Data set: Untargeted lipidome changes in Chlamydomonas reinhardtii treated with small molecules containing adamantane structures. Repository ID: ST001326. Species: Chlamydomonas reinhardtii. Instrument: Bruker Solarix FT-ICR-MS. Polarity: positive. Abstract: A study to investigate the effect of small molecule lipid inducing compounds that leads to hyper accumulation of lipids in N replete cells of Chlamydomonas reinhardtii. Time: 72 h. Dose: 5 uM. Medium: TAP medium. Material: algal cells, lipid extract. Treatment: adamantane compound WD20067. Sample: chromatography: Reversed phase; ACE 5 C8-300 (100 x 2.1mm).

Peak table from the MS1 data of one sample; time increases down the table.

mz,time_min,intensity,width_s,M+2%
929.543,26.61,3.0e6,8,-
368.300,26.61,2.7e6,8,-
190.171,26.61,2.5e6,21,-
1631.223,26.61,2.4e6,5,-
152.129,26.61,2.1e6,18,-
792.560,26.63,1.1e7,9,-
183.900,26.63,1.1e7,5,-
253.528,26.63,8.5e6,13,-
763.568,26.63,7.8e6,26,-
1633.241,26.63,3.4e6,10,50
380.824,26.63,2.8e6,5,-
381.319,26.63,2.7e6,21,-
760.932,26.63,2.6e6,7,-
183.888,26.63,2.1e6,7,-
1520.111,26.64,8.7e6,13,51
890.749,26.64,8.6e6,17,30
889.738,26.64,3.6e6,5,-
734.727,26.65,1.1e7,8,-
1467.902,26.65,1.1e7,5,-
892.700,26.65,9.1e6,23,-
1442.056,26.66,5.6e6,11,37
1928.064,26.66,4.1e6,8,-
1517.083,26.66,3.3e6,21,-
253.886,26.67,1.0e7,25,-
253.879,26.67,7.6e6,15,-
793.539,26.67,6.9e6,7,-
793.677,26.67,5.2e6,33,-
855.712,26.67,3.3e6,12,-
190.413,26.67,2.1e6,25,-
1607.244,26.68,7.4e6,16,53
841.647,26.68,4.6e6,16,-
1493.538,26.68,3.7e6,18,-
891.713,26.68,3.5e6,15,-
2202.498,26.68,3.0e6,5,-
1498.103,26.68,2.8e6,17,-
1584.184,26.68,2.4e6,15,-
747.601,26.68,2.4e6,15,-
840.679,26.69,1.1e7,18,-
757.551,26.69,6.4e6,37,-
867.694,26.70,8.6e6,20,-
1494.325,26.70,7.4e6,16,-
1493.796,26.70,7.4e6,19,-
2228.551,26.70,2.3e6,10,-
1490.065,26.71,1.1e7,20,52
1469.888,26.71,9.6e6,17,-
396.317,26.71,6.7e6,10,-
734.849,26.71,5.8e6,27,-
183.669,26.71,3.7e6,21,-
2201.545,26.71,3.5e6,13,-
1467.006,26.71,3.3e6,15,-
396.337,26.71,3.3e6,23,-
734.001,26.71,2.7e6,30,-
747.102,26.71,2.7e6,13,-
1557.164,26.71,2.4e6,12,-
1583.175,26.71,2.3e6,16,-
1473.131,26.71,2.2e6,17,-
731.549,26.73,4.9e6,23,-
735.057,26.73,3.3e6,13,-
409.874,26.73,3.1e6,27,-
734.931,26.73,2.8e6,36,-
489.736,26.73,2.7e6,15,-
1496.983,26.73,2.2e6,10,-
1470.374,26.73,2.1e6,5,-
794.629,26.74,1.1e7,3,-
736.353,26.74,6.6e6,13,-
793.528,26.74,4.3e6,5,-
1516.079,26.74,3.2e6,17,-
730.554,26.74,3.0e6,23,-
1471.976,26.74,2.6e6,20,-
734.984,26.74,2.3e6,38,-
1627.018,26.74,2.2e6,23,-
396.355,26.74,2.2e6,18,-
930.585,26.74,2.1e6,48,-
736.736,26.74,2.1e6,3,-
732.567,26.74,2.1e6,20,-
184.158,26.74,2.1e6,15,-
184.154,26.74,2.1e6,20,-
734.159,26.75,9.7e6,13,-
734.031,26.75,9.0e6,16,-
183.916,26.75,8.8e6,23,-
1469.484,26.75,7.7e6,19,-
183.896,26.75,7.2e6,27,-
489.468,26.75,6.8e6,13,-
735.087,26.75,5.9e6,10,-
489.440,26.75,5.1e6,13,-
2202.517,26.75,4.9e6,12,-
489.795,26.75,4.4e6,11,-
489.766,26.75,4.1e6,14,-
734.959,26.75,3.7e6,21,-
735.015,26.75,3.7e6,16,-
1467.270,26.75,3.7e6,9,-
154.424,26.75,3.3e6,29,-
735.151,26.75,3.3e6,14,-
245.517,26.75,3.2e6,26,-
1526.132,26.75,3.1e6,17,53
245.524,26.75,3.1e6,14,-
489.411,26.75,3.0e6,15,-
734.889,26.75,2.9e6,42,-
734.999,26.75,2.9e6,31,-
245.325,26.75,2.8e6,25,-
738.549,26.75,2.7e6,40,-
489.498,26.75,2.4e6,11,-
368.077,26.75,2.4e6,23,-
1493.090,26.75,2.3e6,24,-
245.318,26.75,2.3e6,25,-
184.150,26.75,2.1e6,19,-
273.236,26.75,2.0e6,28,-
367.039,26.76,4.5e6,25,-
154.421,26.76,4.5e6,37,-
154.415,26.76,4.1e6,33,-
734.903,26.76,3.0e6,38,-
758.552,26.76,2.8e6,8,-
273.245,26.76,2.4e6,27,-
1923.938,26.77,3.0e6,3,-
734.917,26.77,2.8e6,32,-
733.972,26.77,2.8e6,27,-
367.055,26.77,2.3e6,24,-
1397.974,26.77,2.1e6,47,-
1472.125,26.78,7.0e6,21,-
396.322,26.78,5.6e6,11,-
368.045,26.78,4.5e6,25,-
735.803,26.78,3.9e6,24,-
735.759,26.79,5.9e6,30,-
738.577,26.79,5.3e6,31,-
1469.688,26.79,4.2e6,35,-
244.989,26.79,2.0e6,23,-
1467.678,26.83,1.0e7,32,-
2202.483,26.83,3.5e6,5,-
736.709,26.83,2.8e6,4,-
367.857,26.84,4.2e6,29,-
409.834,26.85,9.2e6,29,-
792.445,26.85,9.0e6,26,-
767.572,26.85,4.7e6,18,-
383.320,26.85,3.8e6,13,-
190.153,26.85,3.3e6,4,-
795.628,26.85,2.1e6,5,-
792.521,26.86,9.8e6,18,-
734.781,26.86,7.7e6,35,-
766.534,26.86,7.6e6,15,-
244.842,26.86,7.3e6,21,-
734.070,26.86,6.0e6,32,-
749.590,26.86,4.7e6,17,-
367.209,26.86,2.5e6,26,-
244.834,26.86,2.1e6,30,-
245.227,26.87,5.5e6,22,-
820.471,26.87,4.7e6,48,-
736.308,26.87,4.2e6,24,-
1628.017,26.87,2.3e6,25,-
892.758,26.87,2.0e6,7,-
760.396,26.88,1.1e7,5,-
766.571,26.88,8.1e6,19,-
794.594,26.88,6.2e6,31,-
1467.409,26.88,5.2e6,16,-
1585.189,26.88,3.6e6,17,-
766.435,26.88,2.6e6,16,-
409.854,26.89,4.1e6,30,-
190.152,26.89,2.6e6,10,-
380.321,26.89,2.5e6,9,-
845.636,26.90,5.3e6,9,-
929.545,26.90,4.1e6,18,-
712.658,26.90,2.4e6,5,-
1396.967,26.90,2.2e6,44,-
928.577,26.91,1.2e7,51,-
1469.392,26.91,2.3e6,4,-
820.708,26.92,4.3e6,29,-
380.272,26.92,3.2e6,10,-
712.638,26.92,2.3e6,9,-
245.535,26.92,2.1e6,7,-
183.644,26.94,1.1e7,10,-
819.469,26.94,1.1e7,44,-
734.735,26.95,1.0e7,19,-
795.620,26.95,2.4e6,6,-
1586.168,26.96,3.0e6,4,-
761.221,26.96,2.6e6,5,-
792.347,26.96,2.2e6,11,-
761.322,26.97,3.4e6,5,-
1944.793,26.98,3.0e6,33,-
880.643,26.98,2.0e6,5,-
734.244,26.99,3.6e6,15,-
894.500,26.99,3.2e6,23,-
881.678,26.99,2.9e6,12,-
734.161,26.99,2.1e6,15,-
760.761,27.00,4.4e6,7,-
760.820,27.00,3.0e6,5,-
868.586,27.01,5.7e6,13,-
868.495,27.01,5.2e6,17,-
367.344,27.01,4.6e6,28,-
734.270,27.01,4.6e6,11,-
1940.551,27.01,4.6e6,7,-
434.360,27.01,2.9e6,13,-
792.658,27.02,5.4e6,10,-
868.757,27.02,4.4e6,16,-
936.752,27.02,3.5e6,18,-
722.548,27.02,3.2e6,15,-
1468.402,27.02,2.7e6,7,-
845.632,27.04,5.2e6,3,-
736.735,27.04,3.3e6,5,-
880.677,27.04,3.2e6,15,-
737.625,27.04,2.7e6,20,-
819.727,27.04,2.4e6,7,-
